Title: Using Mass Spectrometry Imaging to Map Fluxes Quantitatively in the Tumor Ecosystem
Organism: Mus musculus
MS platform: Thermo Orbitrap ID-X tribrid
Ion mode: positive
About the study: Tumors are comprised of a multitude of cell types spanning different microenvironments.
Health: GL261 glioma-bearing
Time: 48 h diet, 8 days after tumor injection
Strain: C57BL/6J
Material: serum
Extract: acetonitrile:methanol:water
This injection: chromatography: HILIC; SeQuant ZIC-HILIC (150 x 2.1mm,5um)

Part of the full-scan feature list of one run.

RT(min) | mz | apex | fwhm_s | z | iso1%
6.53 | 152.032 | 4.3e4 | 13 | - | -
6.53 | 152.087 | 4.3e4 | 9 | - | -
6.53 | 139.112 | 4.2e4 | 11 | - | -
6.53 | 225.054 | 4.2e4 | 11 | - | -
6.53 | 111.044 | 4.1e4 | 11 | - | -
6.53 | 95.086 | 4.1e4 | 13 | - | -
6.53 | 194.050 | 4.1e4 | 9 | - | -
6.53 | 115.075 | 4.0e4 | 13 | - | -
6.53 | 130.043 | 3.9e4 | 9 | - | -
6.53 | 256.263 | 3.9e4 | 11 | - | -
6.53 | 74.024 | 3.9e4 | 11 | - | -
6.53 | 127.050 | 3.9e4 | 11 | - | -
6.53 | 228.196 | 3.8e4 | 19 | - | -
6.53 | 288.140 | 3.8e4 | 9 | - | -
6.53 | 153.094 | 3.7e4 | 9 | - | -
6.53 | 214.144 | 3.6e4 | 13 | - | -
6.53 | 125.060 | 3.5e4 | 9 | - | -
6.53 | 120.056 | 3.5e4 | 13 | - | -
6.53 | 151.112 | 3.5e4 | 11 | - | -
6.53 | 200.165 | 3.3e4 | 11 | - | -
6.53 | 106.068 | 3.3e4 | 17 | - | -
6.57 | 116.034 | 9.6e4 | 13 | - | -
6.57 | 148.083 | 6.2e4 | 11 | - | -
6.57 | 131.057 | 5.7e4 | 13 | - | -
6.57 | 130.055 | 3.6e4 | 11 | - | -
6.57 | 105.065 | 3.3e4 | 19 | - | -
6.57 | 137.071 | 3.2e4 | 13 | - | -
6.57 | 82.052 | 2.8e4 | 11 | - | -
6.57 | 183.102 | 2.8e4 | 13 | - | -
6.57 | 173.117 | 2.7e4 | 15 | - | -
6.57 | 147.113 | 2.5e4 | 15 | - | -
6.57 | 142.086 | 2.0e4 | 24 | - | -
6.57 | 444.332 | 1.9e4 | 43 | - | -
6.57 | 161.107 | 1.8e4 | 28 | - | -
6.57 | 170.056 | 1.7e4 | 435 | - | -
6.57 | 171.138 | 1.6e4 | 13 | - | -
6.57 | 145.979 | 1.4e4 | 118 | - | -
6.57 | 123.092 | 1.2e4 | 28 | - | -
6.60 | 150.090 | 4.6e4 | 13 | - | -
6.60 | 134.045 | 3.8e4 | 11 | - | -
